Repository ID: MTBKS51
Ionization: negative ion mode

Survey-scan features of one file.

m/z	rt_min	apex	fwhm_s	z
583.216	5.67	5.1e0	4	-
103.919	5.68	1.4e1	11	-
713.235	5.69	2.6e1	6	-
168.835	5.69	1.7e1	3	-
162.845	5.69	7.1e0	4	-
181.126	5.69	5.1e0	5	-
134.987	5.70	9.1e0	5	-
190.922	5.70	8.1e0	7	-
543.170	5.72	2.8e1	4	-
117.929	5.72	1.2e1	7	-
197.800	5.72	1.0e1	4	-
123.897	5.72	6.1e0	3	-
112.988	5.72	5.7e0	8	-
677.118	5.72	1.8e1	7	-
601.258	5.73	2.2e1	3	-
179.103	5.74	1.2e1	4	-
145.935	5.74	1.2e1	3	-
162.892	5.74	4.1e0	6	-
178.980	5.75	9.1e0	5	-
736.086	5.76	4.0e1	2	1
102.949	5.76	1.9e1	6	-
732.091	5.77	8.1e0	3	-
101.944	5.78	8.1e0	3	-
807.303	5.78	2.5e1	6	-
587.156	5.78	1.1e1	3	-
160.845	5.80	1.3e1	8	-
613.134	5.80	1.0e1	5	-
134.859	5.80	4.1e0	5	-
114.935	5.81	9.2e0	4	-
535.294	5.81	9.1e0	3	-
159.862	5.81	5.1e0	6	-
115.921	5.82	1.7e1	9	-
172.829	5.83	2.1e1	6	-
101.940	5.83	8.2e0	5	-
469.143	5.83	6.1e0	4	-
464.105	5.83	3.6e1	6	-
134.993	5.84	9.1e0	4	-
523.347	5.85	1.8e1	4	-
514.108	5.85	3.0e0	4	-
546.091	5.86	9.1e0	5	-
